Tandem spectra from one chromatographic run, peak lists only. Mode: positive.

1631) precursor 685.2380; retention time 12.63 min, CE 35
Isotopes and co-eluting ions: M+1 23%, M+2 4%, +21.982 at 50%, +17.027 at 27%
MAJOR	324.9476 342.9380 463.0883 464.1110 486.8484 504.7917 649.0275 666.7507 667.4879
MINOR	228.2744 306.8798 344.3975 402.9279 429.1210 445.4648 446.1053 468.8807 478.9979 485.9061 527.1389 586.6906 675.4567

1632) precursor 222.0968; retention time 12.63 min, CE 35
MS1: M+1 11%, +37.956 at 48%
MAJOR	204.0165
MINOR	186.1072

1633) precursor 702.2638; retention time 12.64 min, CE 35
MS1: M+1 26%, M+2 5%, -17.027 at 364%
MAJOR	297.9556 342.7637 359.2822 360.1586 366.2952 427.2228 456.7147 479.0520 480.2375 481.1760 498.9700 530.7971 533.6326 544.9672 603.4164 604.5100 683.0909 684.0651 684.7584
MINOR	325.2263 475.7697 556.1647

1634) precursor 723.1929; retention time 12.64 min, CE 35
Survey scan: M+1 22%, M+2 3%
MAJOR	340.8613 381.2084 382.2347 626.2145 705.9612
MINOR	512.6503

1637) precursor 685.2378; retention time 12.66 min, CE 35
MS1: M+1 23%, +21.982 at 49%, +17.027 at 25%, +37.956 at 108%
MAJOR	342.9061 433.1429 462.9855 464.3055 649.0077 667.0178
MINOR	487.0873 504.3074 504.9308

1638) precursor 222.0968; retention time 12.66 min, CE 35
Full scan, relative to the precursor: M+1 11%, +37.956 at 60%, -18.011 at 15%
MAJOR	203.9704
MINOR	186.0404

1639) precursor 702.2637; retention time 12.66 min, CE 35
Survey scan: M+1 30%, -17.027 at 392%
MAJOR	456.2211 480.8468 525.1052 577.5270 582.0757 684.2341
MINOR	359.9424 603.4963

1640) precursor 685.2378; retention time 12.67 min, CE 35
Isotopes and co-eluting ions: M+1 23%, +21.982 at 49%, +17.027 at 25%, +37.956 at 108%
MAJOR	342.9116 381.0484 404.9221 447.1028 465.1731 486.3324 587.8809 649.9078 667.9426
MINOR	241.9932 325.8444 411.4606 431.2199 439.0784 487.9789 497.6953 505.8292 525.5550 570.1009 624.4304 640.2617 668.5770

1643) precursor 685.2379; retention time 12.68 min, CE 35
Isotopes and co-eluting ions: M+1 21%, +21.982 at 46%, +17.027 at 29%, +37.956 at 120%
MAJOR	324.9432 342.9327 463.0677 464.2087 486.9181 504.8969 649.0731 666.9457
MINOR	270.8644 317.1359 340.2828 358.9279 383.9442 402.9042 429.0752 479.0861 486.2684 522.4015 586.9352 593.9401 623.4589 671.0501

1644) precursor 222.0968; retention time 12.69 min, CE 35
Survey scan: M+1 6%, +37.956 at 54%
MAJOR	204.0031
MINOR	186.0641

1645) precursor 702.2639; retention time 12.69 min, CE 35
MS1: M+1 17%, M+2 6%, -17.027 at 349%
MAJOR	275.1352 282.1459 360.0339 384.8505 419.9707 426.8839 427.4883 479.3571 480.2634 481.2752 530.6487 531.5029 541.7997 554.9014 604.2677 638.4427 667.3500 684.6528

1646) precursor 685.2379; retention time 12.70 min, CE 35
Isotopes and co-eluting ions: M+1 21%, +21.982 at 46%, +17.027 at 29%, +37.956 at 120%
MAJOR	344.1626 465.0655 506.1802 588.3419 648.4367 649.7149 655.0611 666.7934 668.2003
MINOR	326.3661 342.3717 342.9833 430.0441 487.7242 524.1143 624.1152 631.5246 650.7893

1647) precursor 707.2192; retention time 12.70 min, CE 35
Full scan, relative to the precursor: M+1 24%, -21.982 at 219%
MAJOR	365.1640 366.1539
MINOR	486.2830 499.5393 536.6697 599.2755

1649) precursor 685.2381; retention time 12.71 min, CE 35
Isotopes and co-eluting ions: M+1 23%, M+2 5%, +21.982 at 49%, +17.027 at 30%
MAJOR	342.9335 465.1122 487.6956 587.8586 668.1664
MINOR	303.0795 344.0215 386.9144 453.8373 468.6965 471.4575 480.0461 489.4629 506.1479 514.8024 523.0616 570.0303 576.6381 588.5198 625.3825 649.9349 654.9412

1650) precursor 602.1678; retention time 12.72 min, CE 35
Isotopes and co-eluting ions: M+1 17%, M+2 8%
MAJOR	260.1229 381.2987 391.4695 396.1656 421.2273 431.2885 440.1982 462.8316 464.1733 504.2429 583.3895
MINOR	473.9240 539.0443 541.2402 576.3412 584.4089

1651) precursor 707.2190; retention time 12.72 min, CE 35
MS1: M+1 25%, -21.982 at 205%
MAJOR	365.1688
MINOR	366.2031

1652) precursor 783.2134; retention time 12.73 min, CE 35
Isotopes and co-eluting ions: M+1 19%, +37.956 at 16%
MAJOR	365.4244 440.4113 441.0617 583.7148 619.1630 662.9213 747.1978 773.8848
MINOR	530.2596 537.2119 628.4636

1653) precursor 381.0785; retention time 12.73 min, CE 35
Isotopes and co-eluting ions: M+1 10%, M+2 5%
MAJOR	372.7159 373.3474
MINOR	213.2399 234.9303 238.2787 250.0988 284.0638 289.3370 291.9763 301.0882 322.0424 350.2775

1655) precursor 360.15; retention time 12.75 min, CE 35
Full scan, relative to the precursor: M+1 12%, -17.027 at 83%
MAJOR	281.1569 306.9106 324.8839 342.4245 343.0825 352.4061
MINOR	249.1062 270.0968 271.0413 286.8843 306.2527 317.1678 336.3849 341.2416

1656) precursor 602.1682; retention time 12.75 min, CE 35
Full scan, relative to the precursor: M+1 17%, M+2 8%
MAJOR	260.1025 330.1830 381.1498 384.2137 396.0631 402.4713 428.3494 440.3478 443.9160 445.9519 464.8646 504.4214 506.3655 527.4566 528.3824 546.1589 552.2110 570.1779 583.4730 584.2509
MINOR	442.8959

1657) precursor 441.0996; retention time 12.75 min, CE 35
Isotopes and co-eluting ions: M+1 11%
MAJOR	306.7710 324.9747 342.2761 343.0134 362.2264 365.3035 381.2239 395.0275 405.1230 422.8924
MINOR	160.8718 162.8959 217.1710 219.9349 279.1344 282.9615 319.1742 345.0807 376.8717 382.9867 399.9488 421.1443

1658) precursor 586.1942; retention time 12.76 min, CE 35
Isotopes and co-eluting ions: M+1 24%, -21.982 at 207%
MAJOR	365.2495
MINOR	343.1464 366.4472 406.2081 407.8461 435.2281 436.4294 465.9091 478.6519 528.7332 552.0649 554.1930 568.2947

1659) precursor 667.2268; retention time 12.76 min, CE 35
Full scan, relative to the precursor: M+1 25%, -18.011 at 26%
MAJOR	324.8655 343.1040 445.9204 469.1003 486.7573 504.4449 566.7502 568.9230 614.2667 630.6989 649.1342
MINOR	316.9716 365.2958 385.0571 437.1422 450.9623 480.3563 487.5199 496.6916 561.1592 613.1799 621.0604

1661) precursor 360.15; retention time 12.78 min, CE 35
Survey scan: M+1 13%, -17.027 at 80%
MAJOR	281.1254 288.7715 324.9828 342.3864 343.0643 351.6552 352.3914
MINOR	162.8153 301.7185 307.2735 324.0335 329.2589 343.9448

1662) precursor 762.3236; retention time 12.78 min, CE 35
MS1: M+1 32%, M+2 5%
MAJOR	368.2025 496.3137 505.2067 579.3350 597.3829 615.4288 726.3630 744.3145
MINOR	359.3172 377.1370 470.2356 479.3375 487.3521 514.2319 562.4362 580.3592 598.5940 603.8653 708.3438 709.2520 727.5151 745.5047

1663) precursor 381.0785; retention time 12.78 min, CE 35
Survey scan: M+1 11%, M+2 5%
MAJOR	363.1047 363.7239 372.8018
MINOR	147.8517 204.1041 249.1885 284.1462 308.1163 364.3931

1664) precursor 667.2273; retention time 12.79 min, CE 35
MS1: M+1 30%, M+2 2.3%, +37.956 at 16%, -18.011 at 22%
MAJOR	324.8043 342.9519 366.3444 446.2549 486.5411 495.8862 504.9398 541.3344 561.1979 569.1273 630.5527 648.9247
MINOR	212.8905 365.2164 384.1575 433.0591 464.2200 487.2422 509.3611 547.0620 556.0781 584.8297

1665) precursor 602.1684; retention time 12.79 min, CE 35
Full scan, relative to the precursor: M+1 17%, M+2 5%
MAJOR	260.2602 336.1353 338.2634 373.7413 381.3637 396.2434 398.0981 402.2264 479.7271 490.0421 501.0144 504.3675 541.9520 564.0858 566.0396 584.2224

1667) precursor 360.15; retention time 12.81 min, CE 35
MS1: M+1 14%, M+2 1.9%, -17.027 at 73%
MAJOR	324.7731 342.8386 351.6848 352.3938
MINOR	162.8112 181.0145 269.9136 270.8059 281.2261 286.8349 306.2070 306.8337 350.2990

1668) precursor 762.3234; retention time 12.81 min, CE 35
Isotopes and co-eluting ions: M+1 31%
MAJOR	496.2576 514.2817 597.3796 615.3315 726.3982 744.2952
MINOR	239.9979 257.2036 359.2887 368.1894 377.1952 470.3105 478.2277 479.2164 487.4183 505.2534 579.3846 580.2747 708.2510 709.3212 727.2875 745.3456

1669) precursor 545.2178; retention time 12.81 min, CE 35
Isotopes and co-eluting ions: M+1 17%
MAJOR	203.1454
MINOR	185.1134 324.2432 373.4376 446.7715 525.0190

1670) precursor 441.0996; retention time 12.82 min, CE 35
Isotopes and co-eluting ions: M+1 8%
MAJOR	162.9595 261.2169 306.7384 325.0912 330.3073 339.2372 343.0329 362.3199 365.2548 381.2087 391.2025 395.2285 399.4261 405.1299 423.1208
MINOR	203.1290 278.8569 288.9704 304.9544 366.2984 367.2760 387.0983

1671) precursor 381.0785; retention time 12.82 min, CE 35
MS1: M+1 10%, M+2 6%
MAJOR	363.6698 372.7321 373.3596
MINOR	147.9895 190.0220 219.2258 248.9790 262.0627 284.0189 350.7684 363.0547

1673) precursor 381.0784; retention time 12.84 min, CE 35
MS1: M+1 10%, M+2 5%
MAJOR	290.9418 301.6949 363.0788
MINOR	168.0450 280.1304 321.2582 357.7676

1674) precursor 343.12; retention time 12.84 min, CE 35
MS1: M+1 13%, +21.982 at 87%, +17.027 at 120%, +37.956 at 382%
MAJOR	162.9516 324.9692
MINOR	206.0306 240.1047 257.2629 258.2169 270.9537 289.2579 292.1328 314.0132 334.9296

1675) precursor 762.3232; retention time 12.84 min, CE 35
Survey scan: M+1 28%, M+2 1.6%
MAJOR	496.2419 579.3740 597.3555 615.3686 726.3754 744.3292
MINOR	240.1155 257.0342 341.2529 359.2808 368.2557 377.2891 470.3393 479.2476 487.3410 505.1534 514.3254 580.4396 708.4139 709.3229 727.3951 745.4338

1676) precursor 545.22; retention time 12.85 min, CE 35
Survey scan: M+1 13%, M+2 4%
MAJOR	203.1233
MINOR	185.0204 373.9405 397.0158 463.3552 473.1319 527.1799

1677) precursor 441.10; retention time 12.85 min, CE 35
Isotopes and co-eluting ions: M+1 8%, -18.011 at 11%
MAJOR	246.1795 325.0515 342.9743 357.0895 362.2895 395.2666 423.1756
MINOR	203.0323 236.7970 261.3034 307.2024 312.2159 374.8147 381.2540 399.3580 432.9429

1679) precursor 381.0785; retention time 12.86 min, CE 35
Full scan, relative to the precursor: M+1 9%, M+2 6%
MAJOR	294.3553 301.8190 335.3855 336.8736 344.9749 357.0988 363.2049
MINOR	182.0086 318.2799 350.9794

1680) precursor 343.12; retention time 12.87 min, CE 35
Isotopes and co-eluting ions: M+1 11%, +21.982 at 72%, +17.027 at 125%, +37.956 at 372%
MAJOR	324.8740
MINOR	162.8788 211.0403 228.0815 246.1854 264.2191 283.0388 288.7741 290.0622 293.7394 306.9215 315.2837 320.0005 325.6979 331.1805 333.8096 334.6957

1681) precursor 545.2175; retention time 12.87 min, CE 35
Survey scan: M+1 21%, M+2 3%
MAJOR	203.0419
MINOR	185.0922 365.1074 373.1142 383.1535 439.0967 509.2004

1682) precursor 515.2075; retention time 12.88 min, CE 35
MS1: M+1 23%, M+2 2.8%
MAJOR	173.0869
MINOR	315.2717 342.9357 497.1151 506.5195

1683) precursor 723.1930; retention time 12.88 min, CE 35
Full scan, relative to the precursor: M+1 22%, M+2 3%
MAJOR	382.1359 383.2737 401.3401 472.4514 503.5685 554.0494 562.1002 605.3309 606.6153 608.6747 627.0633 664.5964 713.1296
MINOR	359.3452 443.1249 479.0446 516.9184 529.2531 533.0353 619.4789 702.6234 706.9690

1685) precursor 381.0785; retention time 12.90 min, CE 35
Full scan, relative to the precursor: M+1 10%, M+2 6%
MAJOR	290.7289 363.1303 371.3131 371.9385
MINOR	173.1292 274.8388 303.0691 307.2966

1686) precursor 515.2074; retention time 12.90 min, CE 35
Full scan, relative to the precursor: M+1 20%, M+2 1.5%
MAJOR	173.0977
MINOR	497.2418 506.7905

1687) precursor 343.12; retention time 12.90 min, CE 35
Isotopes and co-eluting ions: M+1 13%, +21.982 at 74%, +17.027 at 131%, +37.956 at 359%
MAJOR	162.9401 324.8909
MINOR	174.7847 182.1510 240.0284 245.7661 249.0294 270.2915 271.7166 283.0457 285.2579 288.7989 293.7503 306.6668 314.0916 325.8110 333.8904

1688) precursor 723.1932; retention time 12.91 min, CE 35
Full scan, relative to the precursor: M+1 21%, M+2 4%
MAJOR	382.2447 405.1865 496.1063 563.3333 617.4990 625.3849 626.9520

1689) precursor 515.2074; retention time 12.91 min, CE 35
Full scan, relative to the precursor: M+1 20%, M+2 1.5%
MAJOR	172.9766 174.0734 499.0154 507.3400 507.9968
MINOR	315.3684 342.9954 344.1915 354.0644 387.3077 388.0453 433.0291 433.7780 441.8895 442.8038 451.1954 471.8441 489.9806 496.5067 497.4774 498.2996 506.5220

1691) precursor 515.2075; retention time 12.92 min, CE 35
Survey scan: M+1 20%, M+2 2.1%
MAJOR	173.0063
MINOR	497.1689 506.5746

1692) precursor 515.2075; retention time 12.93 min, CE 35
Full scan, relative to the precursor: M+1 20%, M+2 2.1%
MAJOR	173.0102 174.0667 506.4051 507.3123 508.0310
MINOR	154.9991 246.2390 315.2991 344.2557 395.3513 418.2042 426.4012 427.3062 432.8892 441.8567 450.9835 455.9918 480.9741 498.0363 498.8110 499.5414

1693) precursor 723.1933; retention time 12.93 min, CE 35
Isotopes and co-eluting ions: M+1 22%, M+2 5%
MAJOR	230.2428 381.0036 383.3434 414.0894 433.2847 496.5865 519.0258 553.6550 586.3100 604.9866 609.3877 618.8034 627.3713 664.7454 670.7748
MINOR	706.1495

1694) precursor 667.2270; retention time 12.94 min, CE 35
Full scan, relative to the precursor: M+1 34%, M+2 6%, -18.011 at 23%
MAJOR	324.8994 486.7770 495.0648 561.0045 569.1655 648.9122
MINOR	343.0478 366.2127 407.2316 448.9930 502.9563 509.0943 547.5259 549.2261 603.1093 607.5696 617.7665 631.3290

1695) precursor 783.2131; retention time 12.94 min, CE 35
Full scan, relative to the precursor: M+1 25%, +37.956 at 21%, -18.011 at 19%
MAJOR	395.0176 440.1469 441.0236 747.2530 763.0900
MINOR	700.4493 746.6351 766.6771

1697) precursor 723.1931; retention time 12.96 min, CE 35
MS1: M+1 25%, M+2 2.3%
MAJOR	381.1775
MINOR	288.8456 463.3972 561.2200 586.5090

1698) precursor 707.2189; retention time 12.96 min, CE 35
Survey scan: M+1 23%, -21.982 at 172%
MAJOR	365.2397
MINOR	347.1881 535.3504

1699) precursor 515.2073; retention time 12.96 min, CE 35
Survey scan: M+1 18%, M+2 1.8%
MAJOR	172.9915 174.0979 498.5004 506.6851 507.4056
MINOR	344.1403 352.2318 368.6915 384.3384 387.3353 396.0475 432.9769 441.9715 450.6652 456.3373 496.4371 497.4437 499.6660 508.2896

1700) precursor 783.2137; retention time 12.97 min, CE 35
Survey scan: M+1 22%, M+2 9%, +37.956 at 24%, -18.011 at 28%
MAJOR	365.0016 381.1464 439.0829 441.0956 537.6943 547.5185 603.3992 667.2017 679.8063 720.1511 724.1782 745.0710 746.5754 765.0281
MINOR	636.7171

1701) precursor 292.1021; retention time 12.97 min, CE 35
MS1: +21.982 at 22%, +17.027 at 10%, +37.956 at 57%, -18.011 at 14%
MAJOR	274.0722
MINOR	202.1703 250.9084 282.9975

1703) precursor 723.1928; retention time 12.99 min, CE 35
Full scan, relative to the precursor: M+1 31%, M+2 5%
MAJOR	381.2021 625.1906 704.4044
MINOR	439.8521 492.1228 500.9912 515.9460 522.1951 551.1644 558.2369 559.9125 560.6823 603.1832 606.9802 626.5985 641.3685 642.8261 648.2708 661.1796 663.2659 703.1017 706.1389

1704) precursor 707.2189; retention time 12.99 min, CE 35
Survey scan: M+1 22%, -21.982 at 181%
MAJOR	365.1557
MINOR	535.1415

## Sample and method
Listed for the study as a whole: food metagenome, blank sample
Instrument: LTQ-FT (Thermo Fisher Scientific)
Sample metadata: food: Yogurt; organism: food metagenome
Study: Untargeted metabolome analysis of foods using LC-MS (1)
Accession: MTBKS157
